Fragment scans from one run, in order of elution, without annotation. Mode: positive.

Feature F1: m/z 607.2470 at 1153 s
85.064	2
531.289	1
547.238	3
548.243	1
549.260	1
579.260	1
580.268	2
587.753	2
596.346	2
607.254	100

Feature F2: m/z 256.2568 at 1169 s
69.070	22
71.088	14
74.059	37
81.074	18
86.064	12
88.075	100
97.099	18
100.076	10
102.091	78
116.106	29
130.123	13
139.133	12
158.158	12
200.225	11

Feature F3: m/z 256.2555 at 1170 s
65.040	10
69.070	19
70.068	10
71.084	31
74.060	40
75.061	10
76.068	10
81.074	14
83.087	14
85.101	20
88.075	100
89.079	13
95.088	18
102.092	42
116.105	22
173.137	10
187.197	10

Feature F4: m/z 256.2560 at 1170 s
71.083	27
74.057	50
83.085	15
88.075	100
89.081	14
100.078	16
102.091	60
116.104	15
144.136	12
158.176	16
172.169	23

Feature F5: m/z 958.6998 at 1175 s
453.337	11
454.348	3
471.346	100
472.350	32
473.369	3
488.371	27
489.366	14
941.684	20
942.688	13
942.792	5

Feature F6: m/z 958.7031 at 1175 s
453.340	9
454.338	4
471.348	100
472.352	33
473.359	4
488.375	24
489.372	13
941.695	20
942.691	12
942.818	4
943.690	6

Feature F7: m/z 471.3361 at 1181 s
95.086	38
163.148	27
175.147	44
177.163	28
187.148	51
189.163	42
193.160	28
201.163	88
215.179	36
219.175	62
247.171	47
261.184	36
407.332	100
408.337	31
425.340	23
435.330	39
453.337	80
454.339	25

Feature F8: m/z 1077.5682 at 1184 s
607.258	100
608.263	53
608.468	6
609.260	13

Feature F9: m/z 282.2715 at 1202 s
67.056	16
69.070	100
71.086	22
79.055	16
81.068	23
83.086	78
86.061	17
93.071	17
95.084	47
97.065	27
97.099	50
100.075	36
109.099	16
111.117	17
114.092	23
121.101	26
125.096	19
128.104	17

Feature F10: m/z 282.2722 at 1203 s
67.054	14
69.068	100
71.087	28
81.070	38
83.087	56
85.100	15
93.071	22
95.085	39
97.065	22
97.101	46
100.076	35
107.087	15
109.102	17
111.116	17
114.090	21
125.098	16
128.108	19
135.116	28

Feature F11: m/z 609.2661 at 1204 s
341.822	4
563.262	4
591.265	5
609.272	100

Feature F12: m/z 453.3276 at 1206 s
95.087	19
107.087	21
121.100	23
125.096	21
133.102	23
149.095	21
149.131	32
163.112	24
175.145	28
187.149	29
189.165	46
191.179	23
201.165	80
205.160	43
219.174	100
235.172	27
247.167	58
407.332	41

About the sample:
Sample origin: Eremophila platycalyx
Instrument: micrOTOF-Q II
Study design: Leaf extracts of 291 species and subspecies of the plant tribe Myoporeae, mainly Eremophila, were profiled by untargeted LC-MS/MS to build a molecular network of chemical diversity. Samples are grouped by phylogenetic clade, leaf traits, pollination, distribution and traditional use. Pooled QC samples are included.
Material: leaf extract
Setting: eremean
Phylogenetic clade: h11
Data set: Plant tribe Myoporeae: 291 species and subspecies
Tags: Eremophila, Scrophulariaceae, Myoporeae, diterpenoid, serrulatane, viscidane
